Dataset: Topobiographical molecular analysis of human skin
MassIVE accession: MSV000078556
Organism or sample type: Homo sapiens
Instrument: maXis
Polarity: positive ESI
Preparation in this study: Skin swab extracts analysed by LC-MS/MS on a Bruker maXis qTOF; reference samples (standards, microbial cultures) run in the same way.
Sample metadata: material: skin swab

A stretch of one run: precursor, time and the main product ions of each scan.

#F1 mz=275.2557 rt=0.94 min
strong (>30%): 257.2444
medium (5-30%): 97.0959 98.0346 117.0892 123.1155 129.0896 145.1203 168.9230 173.1586 189.0915 191.1723 216.2014 237.2179 248.7478 258.2478 259.2481 273.1698 275.2584
weak (<5%): 177.1571

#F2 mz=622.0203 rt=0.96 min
strong (>30%): 622.0258
medium (5-30%): 149.9418 185.9470 212.9147 225.9340 228.9156 229.9230 245.9349 248.9172 274.9307 287.9489 289.9419 291.9409 331.2267 349.9607 395.9729 455.9803 477.9796
weak (<5%): 195.9019 298.9448 310.8449 330.0185

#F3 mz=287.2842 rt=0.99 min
strong (>30%): 285.2767
medium (5-30%): 95.0860 103.0751 109.0992 111.1121 117.0905 121.0999 125.0956 131.1065 135.1153 139.1107 149.1306 153.1286 159.1365 163.1449 173.1500 181.1593 187.1669 233.2048 243.2317 257.2193 265.2492

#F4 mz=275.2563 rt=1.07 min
strong (>30%): 257.2462 275.2566
medium (5-30%): 125.0978 139.1123 140.1201 145.1186 173.1525 174.9239 201.8599 258.2483
weak (<5%): 119.0790 149.1282 159.0833 163.1615 171.1344 187.1702 205.1784 215.1854 216.2044 257.1971 261.0279 273.1700

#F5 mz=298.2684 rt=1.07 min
strong (>30%): 257.2460
medium (5-30%): 103.0735 123.1161 239.2354 258.2493 275.2550 276.2581
weak (<5%): 97.0999 109.1012 117.0897 125.0956 259.2526

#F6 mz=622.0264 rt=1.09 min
strong (>30%): 622.0271
medium (5-30%): 144.0850 204.9744 208.9346 212.9156 233.8967 245.9399 246.9156 247.9258 249.9614 254.9349 269.9290 274.9320 287.9465 299.8976 309.9421 323.2403 331.9546 373.9561 455.9766 535.9313 601.4377

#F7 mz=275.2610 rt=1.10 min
strong (>30%): 257.2459
medium (5-30%): 95.0846 97.0696 103.0721 117.0911 125.0955 142.9370 187.1674 207.0020 236.0299 257.1438 258.2512 275.2579
weak (<5%): 93.0675 94.0753 109.0982 167.1415 186.1475 193.9670 197.0806 205.1811 260.0489

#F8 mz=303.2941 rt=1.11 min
strong (>30%): 285.2768
medium (5-30%): 90.0598 103.0726 113.0562 117.0848 118.0938 119.0876 125.0955 129.0895 130.0672 137.0190 143.1010 173.1518 176.0589 181.1604 187.1661 229.2114 244.2310 269.3156 285.3524 286.2825 287.2820

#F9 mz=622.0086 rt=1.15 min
strong (>30%): 213.9998 224.9590 227.9208 227.9581 246.9573 247.9268 248.9165 265.9415 267.9444 269.9500 270.0077 291.9390 309.9584 331.9500 332.9335 359.2473 393.9726 411.9698 415.9601 475.9904 578.3708 619.4451

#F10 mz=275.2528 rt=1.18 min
strong (>30%): 257.2449
medium (5-30%): 117.0870 121.1001 142.9370 237.2213 258.2492
weak (<5%): 97.0967 103.0713 131.1078 152.0314 173.1088 177.1581 185.1290 195.1706 201.1845 205.1783 207.1337 225.0127 234.9560 238.1086 255.0746 257.2862

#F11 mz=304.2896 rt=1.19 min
strong (>30%): 285.2776
medium (5-30%): 76.0187 89.0589 97.0606 113.0577 123.1110 125.0977 132.0794 143.1034 149.1330 167.1472 169.1995 187.1907 212.2120 213.1811 219.1994 247.1668 265.2527 270.1157 286.2771 287.2816 304.2860

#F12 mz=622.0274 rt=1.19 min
strong (>30%): 622.0288
medium (5-30%): 143.9514 177.1104 225.9711 226.9105 228.9078 233.0036 246.9185 248.9174 254.9218 269.9346 274.9316 287.9440 289.9385 292.9353 294.9294 311.9483 327.9556 331.9528 349.9600 475.9906 564.2053

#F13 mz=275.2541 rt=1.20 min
strong (>30%): 257.2458 258.2502 275.2562
medium (5-30%): 103.0719 107.0828 109.0961 115.9774 125.0947 135.1135 145.1226 154.9477 163.1443 168.1460 173.1559 177.1618 191.1612 209.9618 232.9338 237.2227 260.2509 273.1716

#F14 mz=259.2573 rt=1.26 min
strong (>30%): 257.2461
medium (5-30%): 95.0830 97.0640 101.0579 103.0745 109.1011 111.0789 117.0898 121.0993 123.1138 125.0948 145.1200 149.1269 153.1226 159.1370 167.1393 173.1496 187.1651 201.1815 215.2002 219.2085 237.2163

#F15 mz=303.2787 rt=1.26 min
strong (>30%): 285.2774 286.2790
medium (5-30%): 95.0865 103.0719 115.0755 117.0899 132.0975 139.1086 153.1212 177.1593 191.1610 191.1803 215.2090 226.2310 251.1522 257.0023 257.2222 261.2364 263.1648 286.2295
weak (<5%): 173.1490 187.1696

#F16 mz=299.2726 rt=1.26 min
strong (>30%): 257.2461
medium (5-30%): 239.2352 258.2504 275.2562
weak (<5%): 95.0839 97.1015 101.0575 103.0739 109.0992 123.1154 201.1874 240.2385 259.2483 276.2570

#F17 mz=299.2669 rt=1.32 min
strong (>30%): 257.2457
medium (5-30%): 239.2353 258.2496 275.2554 276.2587
weak (<5%): 95.0841 103.0753 123.1150 125.0943 125.1282 137.1302 159.1358 222.2253 237.2180 240.2391 259.2490

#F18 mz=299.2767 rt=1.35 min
strong (>30%): 257.2455
medium (5-30%): 103.0751 109.0992 239.2355 258.2510 259.2539 275.2554 276.2586
weak (<5%): 95.0847 117.0913 123.1156 125.1321 131.1030 139.1114 174.1567 191.1794 201.1826 240.2388

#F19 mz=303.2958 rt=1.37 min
strong (>30%): 285.2775
medium (5-30%): 101.0564 125.0977 137.0572 163.1079 163.1460 181.1576 201.1823 233.2038 265.2510 286.2814
weak (<5%): 111.0780 111.1155 117.0891 135.1196 173.1323 195.1696 196.9075 219.2035 285.0696 287.2841

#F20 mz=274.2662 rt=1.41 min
strong (>30%): 257.2461
medium (5-30%): 117.0898 258.2514
weak (<5%): 97.1029 103.0734 121.0992 125.1309 139.1120 145.1129 149.1304 162.9682 163.1307 187.1680 188.0674 188.1710 192.1381 201.1848 213.2212 220.2188 247.2290 256.1328

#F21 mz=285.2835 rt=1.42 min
strong (>30%): 103.0746 107.0842 117.0897 125.0945 145.1210 149.1308 159.1366 201.1848 215.1996 243.2294 247.2383 265.2523
medium (5-30%): 115.0743 121.1002 129.0880 135.1155 137.1329 139.1099 153.1264 173.1526 191.1755 195.1732

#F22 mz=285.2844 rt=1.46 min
strong (>30%): 101.0584 103.0746 111.0787 117.0895 121.1002 125.0933 135.1161 139.1111 145.1205 159.1352 163.1440 173.1538 177.1617 187.1683 201.1827 215.1978 243.2293 247.2384 265.2528
medium (5-30%): 107.0847 115.0723 149.1335

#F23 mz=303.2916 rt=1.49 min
strong (>30%): 285.2768
medium (5-30%): 113.0561 125.0932 135.1149 153.1265 163.1485 187.1660 226.0366 233.2283 237.2133 243.1068 243.2249 245.0692 247.2309 251.1395 257.0309 260.2500 269.1588 271.7091 277.2659 284.2952 286.2831

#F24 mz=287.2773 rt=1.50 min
strong (>30%): 285.2761
medium (5-30%): 103.0752 109.1003 111.0793 111.1157 117.0916 135.1140 139.1103 149.1322 163.1463 173.1479 195.1730 215.1968 265.2517
weak (<5%): 97.1031 121.1009 157.1168 159.1363 167.1419 181.1510 219.1931 233.2088

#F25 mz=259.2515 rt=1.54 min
strong (>30%): 257.2456
medium (5-30%): 97.0991 101.0607 103.0735 104.0764 107.0835 111.1159 117.0899 121.0995 123.1131 125.0925 131.1060 135.1168 145.1220 149.1304 159.1395 181.1560 187.1686 201.1847 202.1874 219.2097 259.2538

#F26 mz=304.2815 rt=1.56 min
strong (>30%): 285.2777 286.2787
medium (5-30%): 103.0751 111.1176 121.1029 145.1178 177.1580 202.1884 287.2811
weak (<5%): 117.0929 131.1046 135.1162 137.0539 168.1434 171.1290 185.1614 201.1711 223.1021 229.2145 231.2133 265.1975 285.0971

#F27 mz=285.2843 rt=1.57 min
strong (>30%): 103.0743 121.1003 139.1141 149.1300 153.1282 159.1360 163.1453 171.1367 177.1601 181.1575 185.1483 187.1702 201.1822 205.1876 229.2139 247.2391 265.2524 266.2560 283.2656

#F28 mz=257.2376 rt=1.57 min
strong (>30%): 95.0843 103.0744 117.0898 125.0956 135.1163 187.1689
medium (5-30%): 97.1013 121.1005 131.1068 139.1116 145.1194 149.1308 153.1249 157.1206 159.1362 163.1453 173.1513 177.1609 191.1619 201.1873 215.1975 219.2076

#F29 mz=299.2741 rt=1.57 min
strong (>30%): 257.2461
medium (5-30%): 239.2354 258.2509 275.2556
weak (<5%): 103.0753 109.1015 117.0883 123.1170 187.1680 237.2203 240.2349 259.2525 276.2605

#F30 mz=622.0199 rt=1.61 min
strong (>30%): 622.0287
medium (5-30%): 131.9560 233.0794 246.9135 247.9280 248.9154 254.9221 267.9366 268.9927 274.9238 287.9482 289.9585 293.1190 294.9463 308.9337 311.9568 332.9344 353.9461 378.9669 393.9868 413.9766 558.0355

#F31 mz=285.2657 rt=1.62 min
strong (>30%): 95.0857 103.0740 104.0793 107.0846 111.0795 115.0749 117.0905 121.0994 125.0950 129.0887 131.1047 135.1158 139.1125 149.1331 153.1275 163.1454 173.1507 177.1590 195.1711 201.1826 215.1985 247.2347

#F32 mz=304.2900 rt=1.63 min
strong (>30%): 285.2774 286.2815
medium (5-30%): 103.0754 117.0937 128.0637 129.0511 129.0894 137.0562 152.0582 157.1232 170.9938 187.1665 191.1763 195.1747 215.2029 225.0663 233.1552 249.2778 257.2437 267.1534 287.2832 304.2931

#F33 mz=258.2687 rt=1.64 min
strong (>30%): 95.0854 97.0986 103.0742 107.0843 109.0995 111.1151 117.0905 121.0996 125.0981 129.0906 131.1060 139.1090 149.1313 153.1254 163.1446 167.1427 173.1539 177.1659 187.1686 201.1837 215.1937 237.2199

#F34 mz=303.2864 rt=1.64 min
strong (>30%): 285.2769
medium (5-30%): 104.0757 111.0778 111.1176 139.1111 149.1329 156.0956 177.1624 179.1455 217.0733 219.1975 260.1450 265.2460 267.2736 286.0109 286.2809 287.2780 288.2985 303.2900
weak (<5%): 103.0721 215.1983 257.2350

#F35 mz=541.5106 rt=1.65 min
strong (>30%): 239.2353 267.2673 285.2763
medium (5-30%): 97.1025 98.0936 109.1002 123.1141 159.1358 163.1511 201.1766 240.2380 247.2416 249.2580 257.2454 258.2502 268.2699 269.2675 275.2577 283.2622 303.2853 517.8637 527.5136

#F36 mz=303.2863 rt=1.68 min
strong (>30%): 285.2774 286.2787 303.2858
medium (5-30%): 90.0730 121.1051 131.1054 158.1266 159.1332 187.1682 229.1229 229.2126 247.2353 263.9103 287.2818
weak (<5%): 112.9230 117.0890 149.1110 153.1511 163.1460 201.1766 205.1126 243.2265

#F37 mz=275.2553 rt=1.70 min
strong (>30%): 257.2461
medium (5-30%): 103.0735 159.1357 187.1621 258.2492 275.2566
weak (<5%): 113.0371 117.0912 118.0073 127.1473 130.0626 131.1048 132.0770 135.1172 139.1090 142.1607 145.1153 181.1522 186.1610 191.1626 191.1830 219.2092

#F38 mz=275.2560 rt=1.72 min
strong (>30%): 257.2456
medium (5-30%): 111.1189 117.0905 149.1301 157.1182 215.1948 258.2468 275.2567
weak (<5%): 107.0848 109.0296 122.0983 132.1113 135.1172 139.1145 147.0739 155.1061 167.1423 173.1506 188.1711 195.1705 227.1950 249.2402

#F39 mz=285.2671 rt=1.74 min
strong (>30%): 95.0847 101.0591 103.0751 107.0857 117.0885 125.0947 131.1056 135.1143 145.1208 153.1243 159.1368 173.1523 215.1993 243.2309 247.2369
medium (5-30%): 139.1094 163.1474 181.1555 187.1679 201.1837 229.2149 266.2540

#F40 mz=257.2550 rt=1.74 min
strong (>30%): 103.0740 117.0885 201.1836 219.2112
medium (5-30%): 95.0856 107.0857 109.0997 115.0712 125.0950 125.1323 131.1054 135.1150 139.1119 149.1289 153.1277 159.1369 163.1481 167.1407 173.1535 181.1571 187.1693 215.1991

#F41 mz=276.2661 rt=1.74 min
strong (>30%): 257.2454
medium (5-30%): 103.0755 117.0898 125.0970 145.1225 173.1532 181.1549 187.1654 191.1690 217.1641 257.1617 258.2475 259.2554
weak (<5%): 111.0819 118.0942 153.0847 163.1449 167.1447 183.9163 195.1716 219.2140 233.2220

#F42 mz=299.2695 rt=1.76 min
strong (>30%): 257.2458
medium (5-30%): 239.2347 240.2363 258.2480 275.2568 276.2583
weak (<5%): 95.0850 97.0996 103.0738 111.0792 115.0733 117.0914 123.1154 135.1122 187.1691 221.2259 259.2484 289.2704

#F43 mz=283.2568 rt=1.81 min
strong (>30%): 101.0598 103.0745 107.0842 111.0825 117.0903 121.0999 125.1295 131.1058 135.1144 139.1095 145.1204 149.1295 163.1468 167.1401 173.1543 177.1607 181.1575 187.1681 201.1831 215.1987 247.2401 265.2533

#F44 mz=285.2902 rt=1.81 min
strong (>30%): 95.0853 103.0744 109.0984 111.1167 117.0888 122.1048 125.0946 131.1064 135.1161 139.1122 145.1207 153.1261 163.1477 167.1433 187.1700 195.1700 201.1844 215.2021 229.2170 243.2323 247.2286 265.2507

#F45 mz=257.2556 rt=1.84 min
strong (>30%): 103.0744 117.0906 118.0937 121.1000 125.0961 131.1052 149.1311 153.1257 159.1350 173.1514 187.1696 201.1837 219.2095 237.2182

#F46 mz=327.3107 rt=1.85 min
strong (>30%): 267.2667 285.2775
medium (5-30%): 249.2573 268.2678 286.2809 303.2866
weak (<5%): 95.0866 97.1024 123.1151 201.1805 215.2027 269.2731 304.2921 305.2951

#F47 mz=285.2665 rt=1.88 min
strong (>30%): 97.1004 101.0588 103.0750 111.0816 111.1163 117.0908 121.0992 131.1043 135.1164 137.1313 139.1086 145.1207 146.1235 149.1330 153.1280 159.1353 163.1460 187.1680 215.1968 229.2135 243.2293 248.2465

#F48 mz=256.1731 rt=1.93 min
strong (>30%): 97.0648 103.0736 115.0749 117.0901 131.1031 145.1189 153.1271 157.1197 187.1697 237.2205 239.1459
medium (5-30%): 133.0797 139.1520 146.1278 163.0778 163.1308 195.0966 205.1753 209.1801 211.1358 219.2129 224.1069

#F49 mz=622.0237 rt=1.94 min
strong (>30%): 622.0269
medium (5-30%): 125.9887 141.1644 142.0114 157.0310 214.9868 229.9212 245.9388 247.9343 248.9152 265.9473 269.9537 273.2648 274.9270 281.1329 289.9411 290.0667 290.9205 354.9529 370.9552 419.1393 549.7486

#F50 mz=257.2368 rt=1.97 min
strong (>30%): 103.0750 109.1010 111.0785 115.0757 117.0901 131.1048 135.1159 145.1198 149.1312 167.1411 173.1504 201.1841
medium (5-30%): 95.0846 97.0646 97.1005 111.1167 125.0948 139.1094 153.1257 159.1356 187.1680 188.1684

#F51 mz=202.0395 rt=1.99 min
strong (>30%): 202.0427
medium (5-30%): 99.0490 104.0510 105.0699 114.9668 123.0779 131.0594 143.0572 143.9346 143.9986 154.0827 155.1024 158.0692 158.9578 159.9721 164.1176 175.0316 176.9675 185.1181 200.1912 200.2343

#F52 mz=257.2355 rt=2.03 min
strong (>30%): 101.0625 103.0742 107.0844 117.0904 135.1158 187.1675 195.1714 201.1821 215.1993 237.2208 255.1141
medium (5-30%): 95.0834 97.0996 139.1091 211.1348

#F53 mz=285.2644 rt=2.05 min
strong (>30%): 95.0853 97.0641 101.0581 103.0747 117.0902 121.0990 125.0945 125.1355 131.1046 135.1138 139.1112 143.1065 145.1191 149.1323 153.1237 177.1607 205.1868 215.2034 219.1936 243.2324 267.2640 283.1490

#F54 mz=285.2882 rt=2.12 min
strong (>30%): 103.0751 107.0846 111.0798 112.0816 121.1015 123.1146 125.0920 131.1085 139.1092 153.1234 171.0935 185.1529 187.1669 191.1801 215.1998 229.2181 243.2302 247.2380 248.2423 265.2508 283.1520 283.2608

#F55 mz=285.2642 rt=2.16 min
strong (>30%): 103.0748 117.0893 121.0975 131.1055 135.1153 139.1105 149.1303 173.1516 177.1634 187.1643 196.1772 229.2155 247.2341 248.2412 265.2553 283.1516
medium (5-30%): 109.1002 115.0734 143.0724 163.1484 191.1757 233.2143

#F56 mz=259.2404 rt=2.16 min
strong (>30%): 257.2465
medium (5-30%): 93.0656 95.0981 97.0637 102.0633 103.0746 117.0886 121.1007 123.1165 125.0932 129.0894 131.1076 137.1283 139.1087 145.1202 153.1250 167.1445 178.1649 197.1782 215.1978 219.2084 257.0979

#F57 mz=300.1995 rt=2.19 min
strong (>30%): 257.2461 275.2571
medium (5-30%): 95.0845 103.0735 109.1016 137.0593 187.1727 239.2374 258.2484 276.2624 285.2783
weak (<5%): 97.1002 101.0601 117.0911 123.1151 125.0928 135.1172 149.1315 153.1254 240.2367 259.2545 283.1745

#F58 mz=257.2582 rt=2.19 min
strong (>30%): 97.1056 103.0744 107.0848 109.0992 111.1148 117.0893 121.0987 125.0943 131.1055 135.1164 145.1229 149.1299 153.1259 159.1371 163.1438 173.1516 181.1582 201.1874 215.2000 219.2037 237.2149 239.2398

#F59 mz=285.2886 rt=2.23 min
strong (>30%): 103.0749 111.1155 115.0738 117.0917 121.1001 125.0948 131.1062 139.1106 145.1208 149.1306 153.1253 159.1362 167.1412 187.1664 201.1828 205.1808 215.1983 229.2091 243.2309 247.2434 248.2452 283.1470

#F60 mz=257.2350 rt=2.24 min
strong (>30%): 103.0741 109.1006 111.1121 117.0891 131.1071 145.1215 163.1443 173.1493 215.2005 219.2066 237.2169
medium (5-30%): 95.0840 101.0576 107.0869 121.0992 146.1243 153.1271 159.1385 167.1438 187.1698 201.1821 233.2160
